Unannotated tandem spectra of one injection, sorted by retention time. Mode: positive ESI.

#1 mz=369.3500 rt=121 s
135.0916; 0.364
149.1049; 0.275
161.1950; 0.653
175.2279; 0.316
189.1382; 0.355
203.2031; 0.532
215.1634; 0.265
229.1952; 0.325
233.2860; 0.724
243.2868; 0.791
257.2522; 0.646
259.2974; 0.446
273.2680; 0.349
287.2160; 1.000

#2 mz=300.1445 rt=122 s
126.0326; 0.178
140.1699; 0.140
153.1807; 0.088
156.0350; 0.122
186.1800; 0.091
214.8683; 0.121
219.0043; 0.126
240.8985; 0.460
246.9639; 0.207
256.0753; 0.090
259.1766; 0.081
268.2123; 0.164
282.1385; 0.821
283.1800; 1.000

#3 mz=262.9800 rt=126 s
105.0327; 0.232
111.0929; 0.036
121.1599; 0.033
132.0768; 1.000
133.0292; 0.046
151.0279; 0.040
164.8807; 0.114
181.1149; 0.119
203.2199; 0.088
204.8879; 0.048
217.0937; 0.046
220.9572; 0.037
245.0315; 0.425
248.1366; 0.058

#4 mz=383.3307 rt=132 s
157.0827; 0.076
163.1634; 0.066
177.1367; 0.044
213.1980; 0.052
225.2402; 0.066
247.2386; 0.133
253.2841; 0.042
271.1487; 0.080
284.8478; 0.884
296.9931; 0.071
299.1462; 0.067
323.0832; 0.059
325.3304; 0.059
365.2393; 1.000

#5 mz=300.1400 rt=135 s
140.0931; 0.099
179.1181; 0.091
197.0129; 0.085
199.2504; 0.107
212.9843; 0.107
224.2193; 0.107
226.2191; 0.124
230.1787; 0.168
240.9106; 0.575
258.0633; 0.160
258.9388; 0.384
265.2530; 0.289
282.3051; 1.000
283.1615; 0.664

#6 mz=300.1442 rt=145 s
168.0468; 0.056
212.1397; 0.085
216.0849; 0.034
220.2525; 0.037
240.0703; 0.051
244.2239; 0.037
258.2881; 0.057
259.2072; 0.077
262.2723; 0.060
268.1864; 0.073
272.1668; 0.055
277.3353; 0.033
282.2844; 1.000
283.3031; 0.609

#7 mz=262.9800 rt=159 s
104.9607; 0.323
109.0829; 0.037
128.8912; 0.127
132.1038; 1.000
134.8529; 0.037
149.1763; 0.066
164.9660; 0.073
177.0672; 0.034
181.0699; 0.099
203.1988; 0.061
218.0786; 0.059
221.1718; 0.109
245.3102; 0.587
246.1998; 0.037

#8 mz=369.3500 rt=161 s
135.0998; 0.489
147.0959; 0.441
149.1706; 0.310
161.1775; 0.844
175.1838; 0.291
215.1972; 0.285
217.2198; 0.247
219.2168; 0.259
233.2210; 0.732
243.1773; 0.917
247.2194; 0.328
259.2597; 0.527
273.2340; 0.373
287.1194; 1.000

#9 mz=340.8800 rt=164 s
128.9535; 1.000
234.9177; 0.354
340.8817; 0.159

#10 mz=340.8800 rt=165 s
97.1309; 0.193
177.0814; 0.146
197.1426; 0.153
227.1747; 0.136
259.0213; 0.274
266.2529; 0.174
267.2533; 0.199
281.0540; 0.419
282.3226; 0.187
285.1684; 0.497
298.1831; 0.151
312.9892; 0.166
323.2138; 1.000
324.2747; 0.194

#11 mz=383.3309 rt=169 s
157.1046; 0.110
163.1281; 0.101
175.1630; 0.078
189.2342; 0.066
213.2222; 0.073
229.1599; 0.106
247.2150; 0.225
253.1417; 0.094
271.1513; 0.097
309.3404; 0.068
323.0536; 0.076
327.0327; 0.072
365.2795; 1.000
366.3920; 0.110

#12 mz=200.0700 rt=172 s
99.0191; 0.119
106.1023; 0.091
127.0515; 0.071
139.9660; 0.767
141.1606; 0.114
142.1674; 0.072
158.1887; 0.305
159.0260; 1.000
167.9506; 0.052
176.9260; 0.092
182.1508; 0.602
183.1469; 0.233

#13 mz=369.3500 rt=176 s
135.0805; 0.368
147.1832; 0.371
161.1926; 0.704
175.1930; 0.405
189.1401; 0.324
203.2476; 0.591
219.2093; 0.401
233.1762; 0.905
243.2577; 0.827
257.2902; 0.464
259.2432; 0.687
273.2360; 0.389
285.1973; 0.374
287.2184; 1.000

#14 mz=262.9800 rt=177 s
104.9970; 0.302
128.9195; 0.035
132.0901; 1.000
149.1637; 0.025
165.0049; 0.050
180.9806; 0.077
203.2086; 0.070
204.8965; 0.082
221.8784; 0.034
227.2445; 0.088
235.1779; 0.032
244.1640; 0.035
245.2725; 0.478
246.2896; 0.029

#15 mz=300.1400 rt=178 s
168.1104; 0.108
172.2208; 0.103
181.1296; 0.063
185.9095; 0.075
200.2432; 0.092
240.9699; 0.150
242.0484; 0.158
244.2658; 0.100
254.2288; 0.245
264.7784; 0.079
268.2831; 0.119
282.2160; 1.000
283.2090; 0.976
284.9494; 0.160

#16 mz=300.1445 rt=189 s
179.0667; 0.053
180.1462; 0.141
181.0862; 0.053
215.0941; 0.083
235.8382; 0.054
241.0744; 0.224
244.1954; 0.081
255.1385; 0.182
258.2957; 0.098
264.1125; 0.124
268.2605; 0.091
282.3388; 1.000
283.2050; 0.590
286.2381; 0.195

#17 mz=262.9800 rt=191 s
105.0692; 0.354
118.1580; 0.041
132.1187; 1.000
137.1821; 0.037
146.1090; 0.059
163.1870; 0.025
165.0657; 0.036
181.0593; 0.159
191.0227; 0.024
203.0593; 0.035
219.2694; 0.029
221.1848; 0.055
245.0701; 0.474
246.0214; 0.030

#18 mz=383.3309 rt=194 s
157.1636; 0.068
159.1923; 0.031
161.0963; 0.034
163.2058; 0.046
175.1344; 0.054
197.0767; 0.040
239.2317; 0.035
247.2163; 0.108
253.2222; 0.059
295.2294; 0.034
322.9785; 0.089
365.3356; 0.667
366.3397; 0.040
383.3257; 1.000

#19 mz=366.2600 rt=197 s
212.2354; 0.073
240.1969; 0.066
268.2023; 0.058
279.2049; 0.262
281.9065; 0.166
284.3517; 0.148
284.9906; 0.151
306.1887; 0.064
307.0803; 0.209
309.1526; 0.109
322.0229; 0.070
331.3925; 0.294
348.3667; 0.361
349.2778; 1.000

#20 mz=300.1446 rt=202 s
144.1805; 0.235
168.1745; 0.133
196.1244; 0.149
240.2438; 0.180
240.9001; 0.357
242.0119; 0.362
243.0726; 0.243
254.1794; 0.190
259.0346; 0.245
265.1966; 0.241
282.1042; 1.000
283.2290; 0.786
284.2083; 0.271
298.1819; 0.172

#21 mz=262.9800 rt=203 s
105.0820; 0.354
109.1383; 0.066
129.0005; 0.046
132.1553; 1.000
136.9102; 0.030
164.8329; 0.094
181.1766; 0.132
190.9590; 0.047
201.8602; 0.030
203.1838; 0.064
209.2664; 0.051
221.2347; 0.044
227.1702; 0.035
245.2706; 0.653

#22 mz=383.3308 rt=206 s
149.1680; 0.047
157.0840; 0.107
177.1683; 0.046
239.2360; 0.065
247.2779; 0.097
253.1807; 0.051
271.2513; 0.094
300.9063; 0.044
322.9360; 0.070
325.2377; 0.053
340.9823; 0.054
365.2426; 0.819
366.0886; 0.077
383.3333; 1.000

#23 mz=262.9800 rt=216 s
104.9954; 0.261
128.9890; 0.030
132.1230; 1.000
132.9732; 0.026
149.1876; 0.051
161.0794; 0.043
164.9151; 0.068
181.2192; 0.111
196.1573; 0.025
205.1932; 0.033
221.1041; 0.059
222.0295; 0.046
227.2525; 0.027
245.1898; 0.292

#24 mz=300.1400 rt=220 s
193.9357; 0.251
210.1666; 0.139
212.1707; 0.245
218.0422; 0.161
232.2372; 0.127
237.9872; 0.149
240.8136; 0.525
241.7681; 0.392
244.2307; 0.351
258.1985; 0.246
262.0009; 0.139
264.2829; 0.117
282.3021; 0.889
283.2280; 1.000

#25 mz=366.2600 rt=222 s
135.1291; 0.096
149.0200; 0.120
226.2241; 0.169
279.2196; 0.532
281.0874; 0.163
285.1050; 0.168
306.2416; 0.176
307.3280; 0.186
308.0181; 0.120
309.0739; 0.089
322.9715; 0.160
331.3724; 0.392
348.3129; 0.511
349.3637; 1.000

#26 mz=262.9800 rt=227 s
105.0172; 0.350
123.0871; 0.051
129.1615; 0.033
132.0996; 1.000
153.1195; 0.033
165.0937; 0.178
189.1058; 0.054
203.2007; 0.057
205.1576; 0.071
221.2477; 0.039
235.2963; 0.047
236.2263; 0.045
245.2132; 0.473
246.0978; 0.052

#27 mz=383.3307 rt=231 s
123.0040; 0.085
149.1145; 0.086
157.0931; 0.095
163.2132; 0.109
193.2216; 0.100
247.2759; 0.118
253.2242; 0.079
271.2657; 0.141
299.0204; 0.175
301.0582; 0.085
323.0423; 0.170
325.0801; 0.113
341.2717; 0.070
365.2619; 1.000

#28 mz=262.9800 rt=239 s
104.9971; 0.205
132.0881; 1.000
133.1306; 0.033
155.1704; 0.046
161.1186; 0.039
164.9721; 0.070
191.1154; 0.091
203.2553; 0.052
204.2601; 0.054
205.1298; 0.054
207.1943; 0.060
221.0716; 0.064
245.3005; 0.499
246.1426; 0.037

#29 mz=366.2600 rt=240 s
149.1031; 0.135
205.2068; 0.077
209.1080; 0.089
275.0778; 0.088
279.0729; 0.541
281.0100; 0.386
284.9780; 0.096
304.0686; 0.152
306.1130; 0.298
307.0236; 0.171
308.0631; 0.101
331.3533; 0.707
348.3213; 0.546
349.3066; 1.000

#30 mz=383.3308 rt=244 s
109.1362; 0.065
145.1484; 0.058
147.0954; 0.066
157.1098; 0.109
175.1365; 0.072
217.1469; 0.053
247.2165; 0.151
253.2282; 0.073
323.0198; 0.146
325.0519; 0.090
347.3034; 0.059
355.3444; 0.054
365.3105; 1.000
366.2932; 0.111

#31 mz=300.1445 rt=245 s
136.9081; 0.096
156.1329; 0.111
168.1756; 0.091
214.8442; 0.443
223.0016; 0.101
226.1388; 0.144
240.0153; 0.192
240.9844; 0.150
245.1189; 0.113
257.1162; 0.240
258.8171; 0.229
264.0855; 0.311
282.1678; 0.713
283.1683; 1.000

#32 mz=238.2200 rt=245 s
109.0648; 0.019
123.0805; 0.021
130.1220; 0.006
180.1382; 0.007
180.8950; 0.018
196.1697; 0.021
198.9057; 0.009
238.2167; 1.000

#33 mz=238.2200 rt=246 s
80.9665; 0.387
109.0991; 0.168
168.1611; 0.114
177.0928; 0.102
178.8868; 0.167
180.1643; 0.841
180.9582; 0.115
194.0187; 0.102
196.1314; 0.429
197.0292; 1.000
203.2354; 0.245
214.9328; 0.206
220.1691; 0.335
224.0202; 0.117

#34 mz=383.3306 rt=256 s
157.1845; 0.097
211.2506; 0.062
247.2526; 0.180
253.2156; 0.092
257.3251; 0.067
271.2399; 0.073
299.1080; 0.054
322.9994; 0.171
325.1517; 0.117
327.2782; 0.073
341.0545; 0.061
355.3721; 0.055
365.3971; 1.000
366.4018; 0.057

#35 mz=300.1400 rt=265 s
69.9245; 0.115
108.0320; 0.120
145.0952; 0.148
169.1136; 0.116
199.0188; 0.148
200.1204; 0.132
204.1031; 0.113
240.8875; 0.432
242.0616; 0.286
258.1361; 0.229
269.1711; 0.116
280.6952; 0.112
282.2895; 1.000
283.1928; 0.889

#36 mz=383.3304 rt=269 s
157.1586; 0.161
163.0915; 0.134
191.2409; 0.061
211.2044; 0.075
239.1296; 0.083
247.1392; 0.129
253.2523; 0.093
271.3024; 0.119
299.0649; 0.058
323.0291; 0.103
324.3473; 0.072
325.2813; 0.059
337.2797; 0.069
365.3058; 1.000

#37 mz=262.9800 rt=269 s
104.9921; 1.000
128.9534; 0.059
132.1383; 0.093
164.9210; 0.058
180.9783; 0.083
204.9395; 0.120

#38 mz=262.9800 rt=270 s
105.0566; 0.257
132.9453; 0.031
164.8564; 0.106
167.1117; 0.031
181.0399; 0.067
199.2179; 0.048
203.1965; 0.110
205.1086; 0.087
217.2094; 0.086
227.2872; 0.098
231.1269; 0.049
235.1795; 0.057
245.2635; 1.000
246.1969; 0.104

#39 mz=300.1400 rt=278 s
121.1421; 0.112
144.9246; 0.064
185.1516; 0.049
213.1263; 0.052
215.1928; 0.166
241.1100; 0.167
245.1808; 0.057
259.1960; 0.133
261.0436; 0.080
262.0064; 0.082
269.3065; 0.100
274.2090; 0.063
282.3447; 0.593
283.2117; 1.000

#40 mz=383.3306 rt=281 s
95.1059; 0.074
107.1227; 0.080
157.0943; 0.065
163.1648; 0.091
175.1227; 0.067
239.2548; 0.103
247.2267; 0.225
253.2137; 0.100
271.1710; 0.067
323.0179; 0.144
325.1131; 0.081
355.3390; 0.113
365.2487; 1.000
366.3419; 0.096

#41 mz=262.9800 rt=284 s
105.0941; 0.147
132.1113; 1.000
149.1219; 0.058
165.1493; 0.024
179.0117; 0.034
181.1126; 0.042
193.2043; 0.023
217.2214; 0.049
219.1760; 0.026
221.1690; 0.055
235.2917; 0.035
244.2540; 0.024

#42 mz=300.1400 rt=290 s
107.9382; 0.087
158.0407; 0.167
159.0048; 0.082
167.9817; 0.082
215.0200; 0.099
240.2100; 0.284
240.9729; 0.230
243.0988; 0.135
256.9450; 0.095
266.0202; 0.068
268.1432; 0.151
272.1031; 0.157
282.2978; 1.000
283.2213; 0.881

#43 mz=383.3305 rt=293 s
109.1175; 0.089
147.1629; 0.098
157.1401; 0.079
175.1430; 0.098
213.1831; 0.064
243.1355; 0.056
253.2751; 0.139
271.2868; 0.053
299.0793; 0.105
323.1131; 0.201
325.1939; 0.143
355.3943; 0.070
365.2992; 1.000
366.3099; 0.088

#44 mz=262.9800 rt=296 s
105.0232; 0.156
132.1691; 1.000
132.9850; 0.021
147.1427; 0.020
164.8796; 0.045
167.1603; 0.021
181.0588; 0.035
203.0602; 0.045
204.1205; 0.033
204.9793; 0.023
217.2622; 0.039
219.0797; 0.023
245.1828; 0.230

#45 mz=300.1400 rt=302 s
179.1533; 0.081
183.1405; 0.150
195.1685; 0.071
198.9069; 0.210
202.0789; 0.088
210.2242; 0.077
213.9893; 0.156
215.1184; 0.127
238.0516; 0.130
240.9950; 0.200
242.1053; 0.167
254.2057; 0.203
282.3280; 1.000
283.2598; 0.569

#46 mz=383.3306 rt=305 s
157.0592; 0.164
163.1667; 0.086
175.1023; 0.162
212.9728; 0.077
229.1935; 0.084
247.3006; 0.170
253.2107; 0.073
271.2252; 0.146
285.2326; 0.072
299.0193; 0.087
322.9847; 0.315
325.0933; 0.118
365.2932; 1.000
366.2473; 0.183

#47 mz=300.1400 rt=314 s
129.0107; 0.063
168.0318; 0.099
182.1946; 0.087
199.0582; 0.127
240.1329; 0.188
241.0463; 0.212
242.1102; 0.069
243.0545; 0.056
254.2967; 0.129
258.1051; 0.075
270.1682; 0.078
271.1109; 0.089
282.2634; 1.000
283.1864; 0.683

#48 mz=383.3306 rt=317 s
156.9997; 0.138
163.1701; 0.100
219.2729; 0.082
239.1528; 0.065
247.2266; 0.108
253.1704; 0.109
257.1888; 0.064
271.1938; 0.108
285.3122; 0.073
300.8637; 0.086
323.0323; 0.126
325.1060; 0.088
327.1277; 0.061
365.2222; 1.000

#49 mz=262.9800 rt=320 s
104.9850; 0.112
132.0867; 1.000
133.1676; 0.039
137.1407; 0.024
146.1336; 0.021
180.9876; 0.071
189.1919; 0.030
217.0486; 0.027
245.1867; 0.187
246.1285; 0.025

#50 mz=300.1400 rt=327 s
104.0774; 0.099
125.0065; 0.086
200.1686; 0.068
205.1213; 0.148
220.1171; 0.055
224.2274; 0.058
242.1850; 0.432
245.1638; 0.148
254.2967; 0.067
258.1648; 0.141
259.1814; 0.056
267.2745; 0.059
282.1648; 1.000
283.2318; 0.971

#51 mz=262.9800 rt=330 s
104.9921; 1.000
128.9536; 0.043
132.1382; 0.106
164.9206; 0.033
180.9787; 0.072
204.9397; 0.102
262.9804; 0.025

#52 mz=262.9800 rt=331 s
104.9939; 0.173
109.1260; 0.038
132.0834; 1.000
165.0999; 0.032
167.0575; 0.030
173.2175; 0.028
175.2089; 0.033
177.2097; 0.021
179.1176; 0.026
189.2450; 0.040
203.1216; 0.024
217.2094; 0.035
221.1143; 0.051
245.1386; 0.413

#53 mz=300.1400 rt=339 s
169.0977; 0.087
200.0704; 0.085
210.0692; 0.072
237.0887; 0.084
240.7798; 0.172
254.2534; 0.088
255.1755; 0.156
255.9495; 0.105
258.2582; 0.174
258.9760; 0.118
264.1424; 0.156
282.2291; 1.000
283.1861; 0.848
300.1428; 0.357

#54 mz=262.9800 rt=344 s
104.9894; 0.121
132.0683; 1.000
164.9964; 0.021
181.0349; 0.044
205.0882; 0.026
207.2113; 0.022
217.2408; 0.042
221.1000; 0.023
245.3096; 0.249

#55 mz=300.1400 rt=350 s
81.0658; 0.122
125.0978; 0.155
141.1286; 0.108
181.1146; 0.128
184.0922; 0.213
194.1275; 0.120
202.1935; 0.108
228.7848; 0.293
237.1006; 0.172
239.9403; 0.474
241.0523; 0.555
259.2687; 0.121
282.1059; 0.962
283.1153; 1.000

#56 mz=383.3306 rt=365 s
81.0907; 0.091
163.1994; 0.142
175.0615; 0.064
225.1108; 0.073
229.2435; 0.064
239.2171; 0.079
247.2435; 0.082
253.2342; 0.114
271.1646; 0.073
301.1964; 0.072
323.0984; 0.137
325.0706; 0.096
365.2786; 1.000
366.3665; 0.084

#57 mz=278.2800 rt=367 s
108.1149; 0.147
109.9958; 0.172
150.1715; 0.172
191.2146; 0.231
193.0461; 0.181
218.0730; 0.437
219.0794; 0.303
220.1368; 0.468
222.1091; 0.285
233.1711; 0.213
235.2354; 0.241
236.1865; 0.817
237.0357; 1.000
260.2585; 0.413

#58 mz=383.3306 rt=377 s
157.1213; 0.065
177.2011; 0.080
213.1984; 0.053
239.2562; 0.075
247.2018; 0.171
253.2032; 0.122
271.2213; 0.231
301.1720; 0.069
323.2169; 0.137
324.0877; 0.056
341.1866; 0.060
355.4192; 0.077
365.3133; 1.000
366.3789; 0.060

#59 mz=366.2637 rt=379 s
165.1716; 0.082
205.1872; 0.188
239.1154; 0.100
250.2482; 0.081
268.0888; 0.136
279.2126; 0.844
280.8875; 0.304
284.2689; 0.098
296.2997; 0.227
307.0287; 0.146
309.1996; 0.148
331.3905; 0.587
348.2489; 0.378
349.3470; 1.000

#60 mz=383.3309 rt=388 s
134.9813; 0.057
159.1289; 0.066
163.1721; 0.104
165.1940; 0.056
177.2171; 0.076
247.2104; 0.169
271.2319; 0.137
281.2889; 0.077
283.2627; 0.075
323.0832; 0.104
325.1689; 0.078
355.4263; 0.065
365.2591; 1.000
366.2733; 0.123

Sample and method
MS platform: LTQ Velos ETD
This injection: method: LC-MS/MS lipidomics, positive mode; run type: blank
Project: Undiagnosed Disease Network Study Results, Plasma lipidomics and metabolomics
